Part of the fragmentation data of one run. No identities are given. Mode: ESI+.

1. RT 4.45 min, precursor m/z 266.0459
strong (>30%): 183.0034 86.0988 98.9789 100.0809 100.9728 112.0100 136.0702 181.0240 225.0275 57.0341

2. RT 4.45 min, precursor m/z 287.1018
strong (>30%): 112.0100 102.9567 155.9950 97.9928 98.9789 109.9934 154.9454 170.0673 188.0107 214.9622

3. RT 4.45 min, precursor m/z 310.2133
strong (>30%): 170.0581 180.0685 57.0712 98.9761 140.0414 145.9805 149.1044 184.0105 204.0276 228.0183

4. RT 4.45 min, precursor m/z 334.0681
strong (>30%): 176.0684 136.0636
medium (5-30%): 330.0709 188.8691 214.9539 71.9364 81.9268 91.0342 98.9747 119.0346

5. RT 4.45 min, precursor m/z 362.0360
strong (>30%): 256.9767 214.9622
medium (5-30%): 98.9775 172.9476 270.9839 302.1573 44.0486 154.9349 231.0887 240.9203

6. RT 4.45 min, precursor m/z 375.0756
strong (>30%): 256.9767 214.9663 98.9761 210.0943 272.0167
medium (5-30%): 60.8893 72.0843 83.9168 86.1001 100.0401

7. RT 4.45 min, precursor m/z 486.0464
strong (>30%): 328.0442 486.0438 214.9704
medium (5-30%): 104.9038 139.8668 346.0726 442.1441 444.0285 83.9284 132.1044

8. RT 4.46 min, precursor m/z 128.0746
strong (>30%): 44.0523 41.0261 64.9510 69.0352 70.0690 82.0680 86.0544 126.1655 40.0686 43.0323

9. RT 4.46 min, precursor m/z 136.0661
strong (>30%): 119.0377
medium (5-30%): 136.0653 92.0251 91.0597 67.0322 94.0408
weak (<5%): 40.9416 44.0542 55.0301 65.0179

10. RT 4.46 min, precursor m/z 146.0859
strong (>30%): 86.0623
medium (5-30%): 69.0352 43.0184
weak (<5%): 87.0468 45.0344 44.0132

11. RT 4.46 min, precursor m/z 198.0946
strong (>30%): 98.9775 138.0693 96.0576
medium (5-30%): 54.9863 110.0745 86.0636
weak (<5%): 71.9519 156.0810

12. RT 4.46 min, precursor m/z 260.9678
strong (>30%): 98.9761
medium (5-30%): 102.9724 99.9825 141.0477 85.0328 130.0562 157.0764 198.9746 82.9950 84.0816

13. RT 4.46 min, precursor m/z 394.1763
strong (>30%): 312.0774 98.9789 142.0359 169.0662 170.0324 176.0758 236.0912
medium (5-30%): 96.9910 118.0721 123.1123

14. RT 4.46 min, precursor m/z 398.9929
strong (>30%): 256.9744 286.0352
medium (5-30%): 128.0732 136.0669 270.0455 326.0059 358.0545 58.9745 71.0855 72.0807

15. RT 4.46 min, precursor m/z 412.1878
strong (>30%): 182.0863 286.0375 60.0446 136.0784 269.1225 334.1508
medium (5-30%): 223.1215 74.0641 144.0714 165.0555

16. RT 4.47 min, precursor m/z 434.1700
strong (>30%): 271.0950 303.1377 286.0399
medium (5-30%): 128.0350 136.0866 182.0844 223.1173 227.0792 269.1248 374.0711

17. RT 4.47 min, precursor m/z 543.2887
strong (>30%): 269.1202 376.1642
medium (5-30%): 182.0863 213.0953 136.0800 350.1500 434.1662 42.9420 60.0489 169.0717

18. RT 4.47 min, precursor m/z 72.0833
strong (>30%): 55.9598 72.0831 41.7949 43.0387 52.4628 54.0679 54.7937 56.2166 46.9548 47.9295

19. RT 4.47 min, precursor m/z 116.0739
strong (>30%): 70.0654
medium (5-30%): 43.0184 46.9702 56.0502 58.0650 74.9022 76.0082 42.0351 53.0027 55.0385

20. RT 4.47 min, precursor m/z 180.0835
strong (>30%): 56.9662 96.0604 55.0541 85.0302 138.0743
medium (5-30%): 45.0381 94.0272 97.9956 110.0657 120.0488

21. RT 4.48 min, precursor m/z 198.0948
strong (>30%): 96.0590 138.0693 98.9775
medium (5-30%): 110.0730
weak (<5%): 69.0446 120.0565

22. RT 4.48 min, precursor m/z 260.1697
strong (>30%): 98.9775
medium (5-30%): 96.0590 138.0726 86.0988 130.0530
weak (<5%): 84.0456

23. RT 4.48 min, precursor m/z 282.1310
strong (>30%): 150.0842 98.9761
medium (5-30%): 240.9901 124.0121
weak (<5%): 54.9864 71.9531 86.0962 127.0273 136.0670 178.0094

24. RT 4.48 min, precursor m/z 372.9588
strong (>30%): 244.0234 214.9622 256.9767 313.0838 332.0501 98.9803 150.0842 154.9349 200.9839 218.9532

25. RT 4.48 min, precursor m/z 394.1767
strong (>30%): 312.0701 236.0869 252.0644 377.2800
medium (5-30%): 142.0359 169.0644 176.0796 220.9583 330.0863 56.0524

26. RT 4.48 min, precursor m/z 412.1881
strong (>30%): 286.0376 182.0882 60.0457
medium (5-30%): 136.0801 223.1174 269.1341 330.0582 165.0628 213.0933 251.1059

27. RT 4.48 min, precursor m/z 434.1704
strong (>30%): 271.1020 434.1751
medium (5-30%): 128.0351 131.1065 243.0562 253.0873 256.9813 286.0400 303.1402 76.9595

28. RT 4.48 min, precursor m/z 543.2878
strong (>30%): 269.1226 376.1752 182.0901 213.1015 223.1132 271.0997 350.1474 394.1738 434.1165 483.0339

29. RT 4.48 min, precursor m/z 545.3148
strong (>30%): 258.1180 240.1074 357.1961 329.1856
medium (5-30%): 189.1300 269.1203 315.1786 346.0178 428.2305 487.2126

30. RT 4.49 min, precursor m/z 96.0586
strong (>30%): 80.0563 42.0351 43.0304 48.9212 50.9199 53.9502 54.0535 54.9749 60.0348 62.0684

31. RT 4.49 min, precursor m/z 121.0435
strong (>30%): 104.0577
medium (5-30%): 77.0409 43.0581 78.0446 91.0597 92.0615 106.0527 41.0406 53.0160 54.0411

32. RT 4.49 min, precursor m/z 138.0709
strong (>30%): 94.0667 96.0562 78.0384 92.0494
medium (5-30%): 56.9397 91.0557 93.0580 98.0596 110.0730 44.0141

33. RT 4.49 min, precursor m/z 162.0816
strong (>30%): 84.0469 56.0492
weak (<5%): 41.0397 85.0328 95.0164 116.0726 118.0905

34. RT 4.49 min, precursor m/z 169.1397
strong (>30%): 96.0466 134.0613 169.1375
medium (5-30%): 84.0456 57.0596 68.0544 71.9531 79.0535 81.0616 98.0499

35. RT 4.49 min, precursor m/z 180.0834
strong (>30%): 56.9662 96.0617 138.0726
medium (5-30%): 45.0353 94.0721 135.0574 177.8894 41.0397 57.0670 68.0521

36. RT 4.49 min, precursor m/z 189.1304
strong (>30%): 86.0975 106.9665
medium (5-30%): 70.0631 44.0495 84.0829 98.1014 119.0668 143.1233 145.0938 43.0535

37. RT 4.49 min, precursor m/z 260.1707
strong (>30%): 98.9789
medium (5-30%): 86.0975 84.0469
weak (<5%): 130.0530

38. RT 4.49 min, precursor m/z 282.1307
strong (>30%): 98.9775 150.0825
medium (5-30%): 241.0054 86.0975 116.9889
weak (<5%): 56.9683 61.0133 136.0702 151.0499

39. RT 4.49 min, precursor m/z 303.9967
strong (>30%): 150.0790 98.9775 130.9327 87.0455 110.9787 173.0733 200.9400 282.2284
medium (5-30%): 56.0692 86.1027

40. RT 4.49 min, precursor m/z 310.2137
strong (>30%): 170.0490 180.0742 198.0835 310.2158 128.9638 152.0707 162.0594 228.0184 237.0899 254.1437

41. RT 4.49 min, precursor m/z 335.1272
strong (>30%): 335.1226 204.0418 289.1120
medium (5-30%): 159.0961 176.0684 56.9651 128.0589 160.0494 186.0254 174.0658

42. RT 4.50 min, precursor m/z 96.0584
strong (>30%): 42.0351 50.9871 70.9114 43.0406 45.9719 46.9480 48.0415 49.0166 52.0199 54.0318

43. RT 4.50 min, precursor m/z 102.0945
strong (>30%): 46.9952 44.9797 41.0406 42.0351 58.0682
medium (5-30%): 43.0166 56.0502 74.0121 59.0717 61.0320

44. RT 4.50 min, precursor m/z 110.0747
strong (>30%): 56.0513 42.9208 46.9557 59.8955 60.0467 61.0429 63.9626 64.9272 67.0920 67.9999

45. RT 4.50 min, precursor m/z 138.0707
strong (>30%): 65.0405 94.0653 96.0576 41.0388 44.0570 69.0457 82.0655 92.0521 95.0698 111.0083

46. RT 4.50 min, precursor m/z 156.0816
strong (>30%): 110.0760 83.0641 56.9672
medium (5-30%): 56.0513 93.0512 142.9586 70.9588 72.0795 72.9424 81.0451

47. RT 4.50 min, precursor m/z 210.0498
strong (>30%): 46.0654 83.9825 55.9829 59.0533 88.0752 56.9672 65.9664 70.0678 72.9568 74.0242

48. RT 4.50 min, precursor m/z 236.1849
strong (>30%): 120.0811 86.0988 98.9775 124.0622 72.0855 82.0197 123.0702 148.0235 154.0737 201.1174

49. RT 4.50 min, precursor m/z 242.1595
strong (>30%): 98.9761
medium (5-30%): 99.9811 141.0444 83.0014
weak (<5%): 54.9853 101.0082 111.0054

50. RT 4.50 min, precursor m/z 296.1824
strong (>30%): 86.0988
medium (5-30%): 132.1077 149.0237
weak (<5%): 46.0673 98.9775 141.0444 181.0372

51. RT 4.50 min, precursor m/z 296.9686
strong (>30%): 86.0975 214.9622 87.1032 196.9458
medium (5-30%): 98.9747 120.0857 132.1077 133.1111 140.0547 172.9458

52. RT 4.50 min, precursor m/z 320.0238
strong (>30%): 86.1001 90.0580 100.0387 188.0184 70.0701 132.1093 147.0778 154.9366 172.9550 214.9622

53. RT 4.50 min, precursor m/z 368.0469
strong (>30%): 286.0352 86.1001 132.1044 210.0556 214.9602 236.9493 245.1685 253.7921 268.0354
medium (5-30%): 127.0922

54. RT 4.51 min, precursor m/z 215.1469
strong (>30%): 70.0678
medium (5-30%): 98.9775
weak (<5%): 154.9401

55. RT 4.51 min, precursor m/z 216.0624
strong (>30%): 70.0654 71.0713 98.9789
medium (5-30%): 86.0988 155.9441 169.9335
weak (<5%): 64.0211 73.0672 73.8864 82.9822

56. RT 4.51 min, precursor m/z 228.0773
strong (>30%): 228.0778
medium (5-30%): 98.9859 166.0772 183.0757 184.0486 186.0368 210.0679
weak (<5%): 45.9433 56.9694 68.0555

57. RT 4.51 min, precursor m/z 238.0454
strong (>30%): 56.9683 59.0533 84.0443 87.0455 110.0656 125.0723 126.0676 196.9261 228.0820 55.9850

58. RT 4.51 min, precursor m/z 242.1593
strong (>30%): 98.9789 99.9797
medium (5-30%): 56.9651 83.0014 111.0053 139.9599 141.0461

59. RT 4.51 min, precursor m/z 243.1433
strong (>30%): 98.9789 100.9813 56.9662 99.9811 102.9696 141.0444 142.0510
medium (5-30%): 58.9821 65.9687 71.0831

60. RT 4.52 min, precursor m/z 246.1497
strong (>30%): 85.0315 86.0988 98.9761 72.0807
medium (5-30%): 103.0124 148.0201 198.9785 47.9724 52.8953 56.9662

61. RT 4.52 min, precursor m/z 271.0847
strong (>30%): 98.9761
medium (5-30%): 170.0544 153.0236 56.9662 152.0793 124.0450
weak (<5%): 140.0414 230.0751 188.0646

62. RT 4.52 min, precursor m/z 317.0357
strong (>30%): 98.9775 256.9745
medium (5-30%): 170.0526 147.0812 214.9602 70.0690 147.9278 153.0271 196.9537 216.1466

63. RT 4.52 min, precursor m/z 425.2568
strong (>30%): 213.1323 70.0701 72.0867 116.0741 384.1434
medium (5-30%): 49.9747 120.8554 122.0775 143.1216 156.0407

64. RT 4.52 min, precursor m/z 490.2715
strong (>30%): 72.0831 134.0841 143.0863 253.0381 410.7907 472.1524 89.0738 150.0601 150.9480 153.0236

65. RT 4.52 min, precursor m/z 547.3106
strong (>30%): 283.1877 354.2301 382.2232 547.3029 184.0792 305.1524 311.1769 429.4615 465.1549 70.0607

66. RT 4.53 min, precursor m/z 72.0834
strong (>30%): 72.0843 42.0369 49.7236 50.2293 51.4750 55.9430 56.1808 56.4381 67.5302 40.9434

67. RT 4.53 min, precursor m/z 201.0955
strong (>30%): 98.9775
medium (5-30%): 99.9811 155.0504 120.0811 82.9988 119.0730 54.9863 56.9662 59.9292 71.9519

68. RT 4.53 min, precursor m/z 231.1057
strong (>30%): 84.0469 130.0530
medium (5-30%): 98.9747 85.0315 99.9839 101.0745
weak (<5%): 43.0240 49.0215 56.0523 59.0242

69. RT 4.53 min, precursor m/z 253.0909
strong (>30%): 56.9662 84.9615 97.1073 124.0450 130.0562 48.9025 55.9419 81.9891 84.0481 93.9958

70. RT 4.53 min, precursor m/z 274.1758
strong (>30%): 71.0488 214.1039 86.1001 168.0918 98.9775 83.0026
medium (5-30%): 100.0233 111.0039 123.0593 153.0775

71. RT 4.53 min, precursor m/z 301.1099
strong (>30%): 170.0563 123.0593 98.9775
medium (5-30%): 140.0381 153.0271 56.9683 124.0465 130.9424 152.0516 154.9419

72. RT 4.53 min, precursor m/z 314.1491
strong (>30%): 214.9622 184.0811 86.0988 104.1107 72.0831 98.9761 170.0544 200.9898
medium (5-30%): 60.0772 70.0678

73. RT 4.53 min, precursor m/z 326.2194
strong (>30%): 70.0666 199.9849 225.0191 86.0975 213.1364 255.1012 285.1802
medium (5-30%): 59.0469 84.0430 98.9817

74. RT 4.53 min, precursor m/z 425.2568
strong (>30%): 213.1343 241.9969 72.0819 121.9130 240.9923
medium (5-30%): 43.9041 53.9089 70.0701 96.8969 139.1547

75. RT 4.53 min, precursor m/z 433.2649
strong (>30%): 286.0305 130.0882 244.0322 86.1014 89.0605 147.1187 174.0602 214.9602 260.2039 270.0132

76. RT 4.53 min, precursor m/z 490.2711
strong (>30%): 86.1053 100.0415 134.0873 472.1707 50.9540 73.0384 104.8707 106.9243 144.0697 213.1015

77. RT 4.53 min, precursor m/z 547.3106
strong (>30%): 283.1877 382.2205 547.3127 311.1893 354.2195 113.1029 212.1138 226.1610 258.8432 332.8932

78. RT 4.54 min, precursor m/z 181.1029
strong (>30%): 98.9789
medium (5-30%): 54.9895
weak (<5%): 71.9555

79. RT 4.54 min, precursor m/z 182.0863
strong (>30%): 98.9775
medium (5-30%): 99.9797 54.9863 82.9988 71.9531 111.0068

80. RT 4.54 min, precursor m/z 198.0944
strong (>30%): 98.9775 138.0710 96.0576
weak (<5%): 54.9874 71.9543 110.0730

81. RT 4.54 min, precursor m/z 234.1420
strong (>30%): 98.9803 111.0468 173.0844 102.9681 138.0693 45.0344 83.0513 96.0576 123.0577 155.0731

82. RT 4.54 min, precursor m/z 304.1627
strong (>30%): 74.0653 111.1194 130.9424 161.0912 83.0462 98.9705 104.9945 112.9237 113.0596 113.9445

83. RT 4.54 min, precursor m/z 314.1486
strong (>30%): 104.1122 184.0773 183.0471 214.9581 70.0666 86.0962 98.9803 116.0725 131.0743 166.0193

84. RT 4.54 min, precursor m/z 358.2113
strong (>30%): 256.9677 98.9789
medium (5-30%): 214.9622 116.0741 274.9917 86.0962 227.1110
weak (<5%): 89.0618 106.9679 132.1028

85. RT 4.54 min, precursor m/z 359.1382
strong (>30%): 257.9780 256.9677 240.9967 98.9789 214.9602 86.1001 132.1044 170.0563 240.1139 301.1614

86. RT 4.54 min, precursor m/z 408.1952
strong (>30%): 45.0447 236.1020 285.9972 43.9172 49.9975 80.0927 132.1044 180.1024 187.9933 204.0478

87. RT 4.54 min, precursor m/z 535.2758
strong (>30%): 388.2170 303.1353 340.2126 228.1521 371.1901 414.9714 415.1059 416.2177
medium (5-30%): 143.1233 164.9978

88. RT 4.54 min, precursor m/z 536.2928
strong (>30%): 536.2921 147.0693 281.0632 155.0871 268.1712
medium (5-30%): 240.1749 327.2175 337.2097 355.2174 415.0458

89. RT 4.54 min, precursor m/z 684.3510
strong (>30%): 390.2272 429.1063 277.1330 341.0322 536.3083 86.0988 259.1169 281.0680 295.1433 355.2147

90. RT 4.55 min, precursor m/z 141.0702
strong (>30%): 81.0464 95.0643
medium (5-30%): 123.0608 82.0553

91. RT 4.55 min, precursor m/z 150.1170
strong (>30%): 61.0122 56.0513
medium (5-30%): 74.0254 87.0284
weak (<5%): 84.0468

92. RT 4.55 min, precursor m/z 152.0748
strong (>30%): 56.0513 63.0075
medium (5-30%): 61.0100 107.0755 46.9760 152.0775 44.9787 74.0278 77.0421 79.0572

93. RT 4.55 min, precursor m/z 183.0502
strong (>30%): 73.0408 100.9742 126.0266 108.9978
medium (5-30%): 44.0533 98.9859 99.9853 108.0184 54.9863 56.9640

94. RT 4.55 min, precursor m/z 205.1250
strong (>30%): 146.0671 72.0831 118.0675
medium (5-30%): 163.9722 143.0745 144.0832 132.0866 115.0573 56.9662 159.0943

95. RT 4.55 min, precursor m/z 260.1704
strong (>30%): 98.9789
medium (5-30%): 84.0481 86.0988 54.9874 83.0615 129.0692
weak (<5%): 71.9507 101.0745 242.1499

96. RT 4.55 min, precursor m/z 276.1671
strong (>30%): 98.9775 86.0988
medium (5-30%): 99.9867 132.1093 145.0684 43.0571 44.0505 56.9640 60.0456 83.0449

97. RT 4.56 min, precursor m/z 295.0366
strong (>30%): 163.9740 45.0438
medium (5-30%): 65.9664 117.9210 147.0505 158.0077 171.9842 183.8961 186.0694 200.1041

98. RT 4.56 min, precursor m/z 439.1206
strong (>30%): 396.1012 439.1262 210.0658 243.0956 312.9370
medium (5-30%): 137.0572 163.9758 170.0526 176.0739 176.9422

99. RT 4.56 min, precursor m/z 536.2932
strong (>30%): 536.2887 281.0608 155.0836 268.1711 415.0514 269.1271
medium (5-30%): 86.0988 355.2146 147.0726 337.2045

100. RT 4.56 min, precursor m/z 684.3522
strong (>30%): 390.2160 429.1120 259.1146 295.1360 362.2283 536.2919 86.1027 221.0961 277.1189 281.0679

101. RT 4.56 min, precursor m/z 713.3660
strong (>30%): 429.2227 530.2717 677.3340
medium (5-30%): 203.1113 328.1612 346.1824 512.2814 548.2764 332.1858 368.1879

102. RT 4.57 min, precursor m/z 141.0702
strong (>30%): 81.0464
medium (5-30%): 95.0617 123.0609 82.0554
weak (<5%): 54.9885

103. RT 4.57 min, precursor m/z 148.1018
strong (>30%): 74.0073 46.9962
medium (5-30%): 58.0661 102.0050 81.0490 85.0873 88.0264 44.9825 56.0492 60.0849

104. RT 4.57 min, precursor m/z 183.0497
strong (>30%): 100.9743 108.0171 73.0397 108.9994 126.0251
medium (5-30%): 44.0514 84.0018 99.9868 45.0344 56.9673

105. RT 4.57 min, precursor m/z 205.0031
strong (>30%): 163.9759 118.0692 56.9651 146.0638
medium (5-30%): 72.0820 100.0107 170.0656 120.9281 132.0819 143.0763

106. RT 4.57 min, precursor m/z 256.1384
strong (>30%): 163.9741
medium (5-30%): 98.9818 181.9859 86.0975 154.9403 45.0363 56.9694 81.9994 154.0808 169.0883

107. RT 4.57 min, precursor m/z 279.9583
strong (>30%): 150.0326 149.0256 163.9741 190.9066 57.0713 202.0673 232.9234
medium (5-30%): 87.1019 98.9804 201.0497

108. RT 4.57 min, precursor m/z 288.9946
strong (>30%): 163.9759
medium (5-30%): 288.9927
weak (<5%): 181.9878 98.9790

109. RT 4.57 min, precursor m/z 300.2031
strong (>30%): 70.0678 163.9723
medium (5-30%): 98.9776 196.9480 214.9665 141.1129 165.9669 240.9968 45.0335 57.0745

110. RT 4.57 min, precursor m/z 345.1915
strong (>30%): 130.9328 115.0905 163.9723 285.1780
medium (5-30%): 44.0486 74.0617 80.0626 98.9818 110.0672 125.9210

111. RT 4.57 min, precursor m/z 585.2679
strong (>30%): 398.0535 273.0355 419.9997 436.0016 453.9571 574.2416 109.8535 126.0188 148.0151 162.1723

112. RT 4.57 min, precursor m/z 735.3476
strong (>30%): 735.3581
medium (5-30%): 585.2389 733.0847
weak (<5%): 122.9596 148.0082 185.9680 225.7999 264.2070 339.9537 392.7300

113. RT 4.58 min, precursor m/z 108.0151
strong (>30%): 44.0504 72.0102 81.0437 88.9384 93.0579 40.9937 42.0359 42.9474 44.9297 48.9290

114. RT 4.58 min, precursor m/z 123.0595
strong (>30%): 42.0350 80.0498
medium (5-30%): 78.0370 41.0270 81.0475 123.0606 40.0188 44.0140 53.0435 56.9671

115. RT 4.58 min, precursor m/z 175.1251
strong (>30%): 70.0677
medium (5-30%): 60.0575 132.0461
weak (<5%): 72.0854 80.0536 98.9745 116.0739 130.0656

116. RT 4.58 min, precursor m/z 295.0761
strong (>30%): 163.9702
medium (5-30%): 105.9281 169.9974 45.0466 56.9682 64.0187 70.0712 76.0130 81.0652 101.0744

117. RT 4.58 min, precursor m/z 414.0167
strong (>30%): 288.9944
medium (5-30%): 163.9719
weak (<5%): 307.0082

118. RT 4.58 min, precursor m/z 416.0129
strong (>30%): 288.9896 290.9951
medium (5-30%): 163.9719 309.0110
weak (<5%): 126.0280 165.9665 307.0156 414.0208 416.0106 101.0589

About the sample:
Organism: Homo sapiens
Acquired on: ABI Sciex 6600 TripleTOF
Preparation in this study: Cells extracted with acetonitrile:methanol:water 2:2:1 with labeled internal standards, homogenized, sonicated, dried, reconstituted in 50% acetonitrile; HILIC (BEH Amide) UPLC with TripleTOF 6600 IDA, positive mode.
Material: breast cancer cells
Strain: MCF-7
Genotype: YEATS7 knockdown
Run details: chromatography: Reversed phase; ACQUITY UPLC BEH Amide (100 x 2.1mm,1.7um)
Project: Untargeted metabolomic profile in control and YEATS4 knockdown MCF-7 cells
